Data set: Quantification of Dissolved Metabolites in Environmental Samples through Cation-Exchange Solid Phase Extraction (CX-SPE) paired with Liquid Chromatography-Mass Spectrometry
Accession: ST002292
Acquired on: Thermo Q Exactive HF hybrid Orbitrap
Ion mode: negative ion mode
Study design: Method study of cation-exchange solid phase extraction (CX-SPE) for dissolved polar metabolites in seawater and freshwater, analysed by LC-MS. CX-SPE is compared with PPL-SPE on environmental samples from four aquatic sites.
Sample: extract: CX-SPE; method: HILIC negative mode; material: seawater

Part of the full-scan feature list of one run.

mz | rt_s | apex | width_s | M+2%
211.134 | 95 | 3.3e5 | 6 | -
64.969 | 95 | 3.0e5 | 7 | -
73.028 | 95 | 3.0e5 | 140 | -
212.301 | 96 | 3.4e5 | 5 | -
227.360 | 96 | 3.3e5 | 8 | -
212.361 | 96 | 3.3e5 | 7 | -
183.139 | 96 | 2.7e5 | 13 | -
122.035 | 97 | 2.8e5 | 13 | -
121.029 | 100 | 3.2e5 | 5 | -
169.123 | 100 | 3.0e5 | 9 | -
116.934 | 101 | 3.1e5 | 18 | -
153.092 | 101 | 2.0e5 | 8 | -
154.947 | 101 | 1.8e5 | 18 | -
72.008 | 102 | 1.2e5 | 21 | -
61.116 | 102 | 3.2e5 | 20 | -
113.035 | 102 | 1.5e5 | 17 | -
155.071 | 103 | 2.5e5 | 6 | -
229.073 | 104 | 2.9e5 | 11 | -
156.996 | 104 | 2.0e5 | 6 | -
183.067 | 104 | 1.6e5 | 14 | -
189.078 | 105 | 2.7e5 | 16 | -
135.067 | 105 | 2.6e5 | 10 | -
231.992 | 105 | 1.6e5 | 4 | -
125.035 | 105 | 1.5e5 | 4 | -
177.055 | 105 | 1.0e5 | 20 | -
196.063 | 105 | 1.0e5 | 12 | -
170.046 | 105 | 6.4e4 | 14 | -
108.019 | 106 | 3.3e5 | 14 | -
67.029 | 106 | 3.1e5 | 10 | -
138.067 | 106 | 2.7e5 | 11 | -
198.079 | 106 | 2.7e5 | 6 | -
97.040 | 106 | 2.7e5 | 14 | -
172.063 | 106 | 2.7e5 | 11 | -
121.040 | 106 | 2.7e5 | 9 | -
134.072 | 106 | 2.6e5 | 14 | -
116.024 | 106 | 2.5e5 | 14 | -
162.078 | 106 | 2.3e5 | 10 | -
165.019 | 106 | 2.3e5 | 5 | -
201.113 | 106 | 2.0e5 | 7 | -
190.073 | 106 | 1.8e5 | 12 | -
